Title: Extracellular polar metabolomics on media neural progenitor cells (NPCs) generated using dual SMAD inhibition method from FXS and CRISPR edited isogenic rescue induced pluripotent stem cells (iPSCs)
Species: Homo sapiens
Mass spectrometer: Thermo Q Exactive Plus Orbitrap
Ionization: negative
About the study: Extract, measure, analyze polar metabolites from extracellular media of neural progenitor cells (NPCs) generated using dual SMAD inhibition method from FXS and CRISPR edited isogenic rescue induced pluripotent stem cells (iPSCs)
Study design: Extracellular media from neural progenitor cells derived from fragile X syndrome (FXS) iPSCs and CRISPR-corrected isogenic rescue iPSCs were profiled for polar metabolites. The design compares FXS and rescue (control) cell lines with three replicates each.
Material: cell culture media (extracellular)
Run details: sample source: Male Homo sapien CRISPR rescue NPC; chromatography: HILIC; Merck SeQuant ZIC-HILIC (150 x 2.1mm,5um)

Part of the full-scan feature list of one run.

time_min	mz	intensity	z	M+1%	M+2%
8.23	290.088	4.9e6	1	14	3
8.23	145.052	1.8e6	-	-	-
8.23	125.034	1.3e6	-	-	-
8.23	121.040	1.0e6	-	-	-
8.23	167.043	9.0e5	-	-	-
8.23	107.024	7.9e5	-	-	-
8.23	272.078	7.3e5	-	-	-
8.23	98.023	7.0e5	-	-	-
8.23	108.019	7.0e5	-	-	-
8.25	106.040	1.1e7	1	6	3
8.25	109.039	3.8e6	1	6	-
8.25	132.056	2.6e6	-	-	-
8.25	83.024	1.8e6	-	-	-
8.25	113.034	1.7e6	-	-	-
8.25	148.050	1.4e6	-	-	-
8.25	121.051	1.4e6	-	-	-
8.25	134.035	1.4e6	-	-	-
8.25	118.040	1.3e6	-	-	-
8.25	91.029	1.3e6	-	-	-
8.25	120.056	1.0e6	-	-	-
8.25	133.050	1.0e6	-	-	-
8.25	130.040	1.0e6	-	-	-
8.25	136.050	9.3e5	-	-	-
8.25	90.008	9.1e5	-	-	-
8.25	105.045	9.1e5	-	-	-
8.25	92.024	9.0e5	-	-	-
8.25	159.067	8.6e5	-	-	-
8.25	150.066	7.3e5	-	-	-
8.25	93.008	7.0e5	-	-	-
8.27	466.124	1.7e6	1	16	2
8.32	487.178	1.9e7	1	20	5
8.32	131.045	1.2e7	1	5	-
8.32	266.088	2.4e6	1	9	-
8.35	114.018	1.0e6	-	-	-
8.37	341.109	7.3e6	1	14	3
8.37	89.023	3.7e6	-	-	-
8.37	473.163	3.6e6	1	19	-
8.37	319.027	2.2e6	1	10	6
8.37	154.946	2.1e6	-	-	-
8.39	106.040	7.6e6	-	-	-
8.39	107.035	5.3e6	1	5	-
8.39	133.050	8.2e5	-	-	-
8.39	136.050	8.2e5	-	-	-
8.42	377.086	2.1e6	-	-	-
8.44	94.979	3.7e7	-	-	-
8.44	254.067	7.8e5	-	-	-
8.46	125.023	1.6e6	-	-	-
8.46	130.086	9.3e5	-	-	-
8.49	174.954	8.9e5	-	-	-
8.51	76.969	9.5e6	-	-	-
8.51	212.056	6.9e5	-	-	-
8.54	94.979	3.1e7	-	-	-
8.56	102.055	2.2e6	-	-	-
8.56	278.001	2.2e6	-	-	-
8.58	104.034	1.8e7	1	3	-
8.58	106.040	5.9e6	-	-	-
8.58	107.035	4.1e6	-	-	-
8.58	91.029	7.8e5	-	-	-
8.58	75.007	7.6e5	-	-	-
8.61	74.023	4.4e6	-	-	-
8.63	125.023	1.5e6	-	-	-
8.63	101.023	1.3e6	-	-	-
8.63	112.039	8.4e5	-	-	-
8.63	397.989	7.5e5	1	18	-
8.65	146.045	5.9e7	1	6	-
8.65	128.034	1.2e7	-	-	-
8.65	102.055	6.7e6	1	4	-
8.68	94.979	3.0e7	-	-	-
8.68	152.001	7.2e5	-	-	-
8.70	174.040	1.1e7	1	6	1
8.70	76.969	9.5e6	-	-	-
8.70	107.035	2.6e6	-	-	-
8.70	88.039	2.2e6	-	-	-
8.70	130.050	8.4e5	-	-	-
8.70	75.007	7.0e5	-	-	-
8.70	159.029	6.9e5	-	-	-
8.73	115.002	9.0e5	-	-	-
8.75	94.979	3.5e7	-	-	-
8.75	133.013	1.8e6	-	-	-
8.77	147.029	1.9e6	1	6	-
8.80	125.023	1.3e6	-	-	-
8.80	115.002	1.1e6	-	-	-
8.80	96.976	1.1e6	-	-	-
8.82	132.029	3.2e7	1	5	-
8.87	106.040	4.8e6	-	-	-
8.87	107.035	3.2e6	1	5	-
8.87	190.017	2.3e6	-	-	-
8.87	125.023	1.4e6	-	-	-
8.87	145.051	1.2e6	-	-	-
8.87	118.040	7.1e5	-	-	-
8.89	96.976	1.1e6	-	-	-
8.89	157.013	7.4e5	-	-	-
8.92	94.979	3.3e7	-	-	-
8.92	154.946	5.0e6	-	-	-
8.92	87.007	3.9e6	-	-	-
8.97	112.039	4.7e6	-	-	-
8.99	87.007	1.5e7	1	3	-
9.01	106.040	3.5e6	-	-	-
9.01	107.035	2.6e6	-	-	-
9.01	125.023	1.3e6	-	-	-
9.01	101.023	9.3e5	-	-	-
9.04	175.024	2.0e7	1	7	1
9.04	113.023	2.8e6	1	6	-
9.04	157.013	2.4e6	-	-	-
9.06	87.007	1.5e7	-	-	-
9.08	117.018	3.1e6	1	5	7
9.11	130.086	7.6e5	-	-	-
9.13	76.969	8.5e6	-	-	-
9.13	128.034	2.4e6	-	-	-
9.13	96.976	1.2e6	-	-	-
9.18	107.035	3.0e6	-	-	-
9.25	94.979	3.4e7	-	-	-
9.30	239.016	8.4e6	1	6	9
9.30	106.040	4.8e6	-	-	-
9.30	107.035	3.1e6	-	-	-
9.30	101.023	1.6e6	1	6	-
9.30	120.011	1.6e6	1	6	5
9.30	145.013	1.2e6	1	6	-
9.30	145.051	1.0e6	-	-	-
9.30	121.051	7.4e5	-	-	-
9.32	130.086	7.9e5	-	-	-
9.35	94.979	3.3e7	-	-	-
9.35	76.969	8.9e6	-	-	-
9.40	125.023	1.3e6	-	-	-
9.42	154.946	8.0e6	-	-	-
9.42	89.023	2.8e6	-	-	-
9.44	310.902	1.5e6	-	-	-
9.44	307.151	1.4e6	1	13	2
9.49	154.946	8.0e6	-	-	-
9.49	133.013	3.3e6	-	-	-
9.56	128.034	1.8e6	-	-	-
9.59	94.979	3.1e7	-	-	-
9.59	76.969	8.3e6	-	-	-
9.61	125.023	1.3e6	-	-	-
9.61	115.002	1.2e6	1	6	-
9.64	133.013	8.5e6	1	5	1
9.66	179.055	7.8e6	1	6	1
9.66	89.023	2.9e6	-	-	-
9.66	117.018	7.9e5	1	6	-
9.71	106.040	6.5e6	-	-	-
9.71	107.035	4.2e6	-	-	-
9.71	109.040	1.9e6	1	5	-
9.71	145.051	1.9e6	-	-	-
9.71	83.024	1.4e6	-	-	-
9.71	96.976	1.2e6	-	-	-
9.71	91.029	8.9e5	-	-	-
9.71	121.051	8.9e5	-	-	-
9.71	92.024	8.3e5	-	-	-
9.71	136.051	7.7e5	-	-	-
9.71	118.040	7.4e5	-	-	-
9.73	155.946	8.9e5	-	-	-
9.76	94.979	3.4e7	-	-	-
9.76	154.946	8.4e6	-	-	-
9.78	76.969	8.1e6	-	-	-
9.78	232.924	4.9e6	-	-	-
9.85	161.045	4.1e6	-	-	-
9.85	173.957	2.3e6	1	16	-
9.88	172.957	2.1e7	-	-	-
9.88	128.034	1.8e6	-	-	-
9.90	154.946	8.8e6	-	-	-
9.90	134.046	5.7e6	-	-	-
9.92	106.040	4.7e6	-	-	-
9.92	89.023	2.4e6	-	-	-
9.92	192.087	1.1e6	-	-	-
9.95	125.023	1.7e6	-	-	-
9.97	154.946	8.2e6	-	-	-
9.97	174.954	1.5e6	-	-	-
9.99	335.158	2.0e6	1	13	2
10.02	94.979	3.0e7	-	-	-
10.02	307.151	1.8e6	1	14	2
10.14	281.108	1.6e6	-	-	-
10.14	263.097	9.1e5	1	16	-
10.14	213.984	7.1e5	-	-	-
10.16	154.946	8.1e6	-	-	-
10.19	96.976	1.1e6	-	-	-
10.19	233.924	8.3e5	-	-	-
10.19	113.023	8.1e5	-	-	-
10.19	130.086	8.1e5	-	-	-
10.23	125.023	1.5e6	-	-	-
10.26	94.979	2.9e7	-	-	-
10.31	440.133	5.5e6	1	20	3
10.33	219.562	8.7e5	2	18	-
10.38	199.969	7.9e6	1	3	9
10.38	128.034	1.7e6	-	-	-
10.40	154.946	7.7e6	-	-	-
10.45	106.040	5.4e6	1	7	3
10.45	107.035	4.0e6	1	4	-
10.45	132.056	1.6e6	1	9	-
10.45	121.051	8.6e5	-	-	-
10.45	101.023	8.5e5	-	-	-
10.45	121.040	8.4e5	-	-	-
10.45	122.035	7.4e5	-	-	-
10.45	148.051	7.2e5	1	10	-
10.45	91.029	7.1e5	-	-	-
10.47	76.969	7.6e6	-	-	-
10.47	157.051	6.9e5	-	-	-
10.50	94.979	2.9e7	-	-	-
10.52	161.045	4.1e6	-	-	-
10.54	154.946	7.8e6	-	-	-
10.54	125.023	1.4e6	-	-	-
10.54	130.086	7.2e5	-	-	-
10.57	113.023	7.5e5	1	7	-
10.59	121.040	7.5e5	-	-	-
10.62	76.969	6.7e6	-	-	-
10.62	107.035	3.4e6	-	-	-
10.64	292.892	2.0e6	-	-	-
10.66	125.023	1.4e6	-	-	-
10.69	94.979	2.8e7	-	-	-
10.71	76.969	6.8e6	-	-	-
10.71	208.934	8.7e5	-	-	-
10.74	96.959	1.0e7	-	-	-
10.74	406.903	2.4e6	1	20	13
10.74	88.987	2.3e6	-	-	-
10.74	135.944	1.8e6	-	-	-
10.74	484.880	7.9e5	1	26	19
10.76	254.991	6.0e6	1	8	2
10.76	83.024	9.7e5	-	-	-
10.76	137.939	7.6e5	-	-	-
10.76	332.969	2.0e6	1	7	3
10.76	348.903	9.3e5	-	-	-
10.78	94.979	2.3e7	-	-	-
10.83	216.909	1.2e6	-	-	-
10.83	98.963	1.0e6	-	-	-
10.86	134.046	7.1e6	-	-	-
10.86	125.023	1.6e6	-	-	-
10.86	176.933	1.3e6	-	-	-
10.86	113.023	9.9e5	-	-	-
10.88	96.959	1.0e8	1	0	5
10.88	174.937	2.1e7	-	-	-
10.88	194.927	1.3e7	-	-	-
10.88	89.023	2.6e6	-	-	-
10.88	138.970	1.3e6	-	-	-
10.88	175.936	1.2e6	1	22	-
10.88	196.923	1.2e6	-	-	-
10.88	97.958	8.5e5	-	-	-
10.90	94.979	2.8e7	1	0	-
10.90	161.045	4.2e6	-	-	-
10.93	76.969	6.9e6	-	-	-
10.93	133.013	2.5e6	-	-	-
10.98	252.915	5.5e6	-	-	-
10.98	154.946	1.6e6	-	-	-
10.98	270.925	1.1e6	-	-	-
10.98	191.019	1.0e6	-	-	-
10.98	101.023	8.0e5	-	-	-
10.98	348.903	1.1e6	1	16	14
11.00	107.035	5.1e6	-	-	-
11.00	135.944	2.6e6	-	-	-
11.00	157.051	9.9e5	-	-	-
11.00	121.040	9.3e5	-	-	-
11.00	91.029	9.2e5	-	-	-
11.00	311.169	8.4e5	1	19	5
11.00	325.184	7.7e5	1	19	5
11.00	133.051	7.4e5	-	-	-
11.00	406.903	3.1e6	1	20	14
11.02	94.979	2.9e7	-	-	-
11.02	76.969	7.2e6	-	-	-
11.02	484.880	1.0e6	1	26	18
11.05	208.934	8.0e5	-	-	-
11.07	154.946	7.0e6	-	-	-
11.07	96.976	1.1e6	-	-	-
11.10	94.979	2.8e7	-	-	-
11.14	76.969	6.9e6	-	-	-
11.14	134.046	6.6e6	-	-	-
11.14	292.892	2.0e6	-	-	-
11.14	125.023	1.7e6	-	-	-
11.14	233.924	7.4e5	-	-	-
11.17	154.946	7.4e6	-	-	-
11.17	173.957	1.9e6	-	-	-
11.24	107.035	4.1e6	-	-	-
11.24	91.029	8.2e5	-	-	-
11.26	76.969	6.8e6	-	-	-
11.31	173.957	1.9e6	-	-	-
11.34	94.979	2.7e7	-	-	-
11.34	76.969	6.5e6	-	-	-
11.36	107.035	3.4e6	-	-	-
11.39	133.013	1.7e6	-	-	-
11.39	121.040	7.4e5	-	-	-
11.41	94.979	2.7e7	-	-	-
11.41	310.902	1.3e6	-	-	-
11.43	76.969	6.3e6	-	-	-
11.43	89.023	2.3e6	-	-	-
11.55	134.046	6.2e6	-	-	-
11.60	94.979	2.6e7	1	0	-
11.65	154.946	7.0e6	-	-	-
11.75	94.979	2.5e7	-	-	-
11.82	134.046	6.9e6	-	-	-
11.87	94.979	2.5e7	-	-	-
11.87	76.969	6.2e6	-	-	-
11.89	134.046	6.0e6	-	-	-
11.92	154.946	6.6e6	-	-	-
11.94	76.969	6.1e6	-	-	-
11.99	94.979	2.5e7	-	-	-
12.04	134.046	6.4e6	-	-	-
12.06	154.946	6.7e6	-	-	-
12.13	91.029	8.9e5	-	-	-
12.25	134.046	6.6e6	-	-	-
12.25	76.969	5.8e6	-	-	-
12.28	94.979	2.4e7	-	-	-
12.35	154.946	7.6e6	-	-	-
12.37	134.046	6.7e6	-	-	-
12.37	76.969	6.1e6	-	-	-
12.45	94.979	2.8e7	-	-	-
12.45	76.969	6.5e6	-	-	-
12.52	319.064	2.0e6	-	-	-
12.54	145.097	1.5e7	1	7	-
12.54	154.946	6.8e6	-	-	-
12.59	94.979	2.6e7	-	-	-
12.66	76.969	5.8e6	-	-	-
12.76	76.969	5.7e6	-	-	-
12.83	154.946	7.5e6	-	-	-
12.90	94.979	2.6e7	-	-	-
12.90	76.969	5.9e6	-	-	-
12.90	161.045	4.5e6	-	-	-
12.97	192.087	1.3e6	1	7	-
13.00	369.198	9.5e5	1	13	1
13.02	173.103	1.8e7	1	7	-
13.02	76.969	5.8e6	-	-	-
13.02	131.081	5.3e6	-	-	-
13.05	94.979	2.3e7	-	-	-
13.14	145.051	1.9e6	-	-	-
13.14	133.051	7.3e5	-	-	-
13.17	134.046	7.2e6	-	-	-
13.19	76.969	5.3e6	-	-	-
13.21	94.979	2.2e7	-	-	-
13.29	154.946	7.2e6	-	-	-
13.33	134.046	7.2e6	-	-	-
13.33	76.969	5.1e6	-	-	-
13.50	134.046	7.1e6	-	-	-
13.50	76.969	5.1e6	-	-	-
13.50	112.936	2.0e6	-	-	-
13.60	94.979	2.0e7	-	-	-
13.62	133.051	6.9e5	-	-	-
13.65	76.969	5.0e6	-	-	-
13.67	134.046	7.9e6	-	-	-
13.67	154.946	6.4e6	-	-	-
13.72	76.969	5.1e6	-	-	-
13.74	94.979	2.1e7	-	-	-
13.82	106.040	7.3e6	-	-	-
13.82	91.029	1.1e6	1	4	-
13.86	94.979	2.1e7	-	-	-
13.86	76.969	5.1e6	-	-	-
13.91	94.992	7.0e5	-	-	-
13.94	76.969	5.0e6	-	-	-
13.96	154.946	5.9e6	-	-	-
14.01	310.902	1.1e6	-	-	-
14.03	94.979	2.1e7	-	-	-
14.03	134.046	6.8e6	-	-	-
14.15	94.992	7.4e5	-	-	-
14.18	76.969	5.2e6	-	-	-
14.20	94.979	2.1e7	-	-	-
14.23	154.946	6.1e6	-	-	-
14.27	76.969	5.2e6	-	-	-
14.35	94.979	2.1e7	-	-	-
14.39	76.969	4.8e6	-	-	-
14.49	134.046	7.2e6	-	-	-
14.52	94.979	2.1e7	-	-	-
14.59	154.946	5.7e6	-	-	-
14.71	76.969	5.1e6	-	-	-
14.76	94.992	9.2e5	-	-	-
14.83	94.979	2.1e7	-	-	-
14.85	76.969	4.8e6	-	-	-
14.90	94.992	9.0e5	-	-	-
14.93	134.046	7.3e6	-	-	-
14.97	94.979	2.0e7	-	-	-
15.07	134.046	7.4e6	-	-	-
15.14	161.045	4.6e6	-	-	-
15.14	133.051	7.0e5	-	-	-
15.19	94.979	2.1e7	-	-	-
15.19	76.969	4.8e6	-	-	-
15.24	94.992	1.0e6	-	-	-
15.36	134.046	7.3e6	-	-	-
15.36	154.946	4.6e6	-	-	-
15.50	94.979	2.0e7	-	-	-
15.50	154.946	4.9e6	-	-	-
15.55	134.046	7.8e6	-	-	-
15.72	154.946	4.6e6	-	-	-
15.77	94.979	1.9e7	-	-	-
15.77	134.046	7.3e6	-	-	-
15.82	94.979	1.9e7	-	-	-
15.87	484.880	1.4e6	1	26	19
15.87	94.992	1.3e6	-	-	-
15.89	161.045	4.4e6	-	-	-
15.96	76.969	4.5e6	-	-	-
16.03	94.979	1.8e7	-	-	-
16.03	134.046	7.6e6	-	-	-
16.03	154.946	4.3e6	-	-	-
16.18	94.979	1.9e7	-	-	-
16.28	134.046	7.3e6	-	-	-
16.30	94.979	1.9e7	-	-	-
16.30	76.969	4.2e6	-	-	-
16.42	94.979	1.9e7	-	-	-
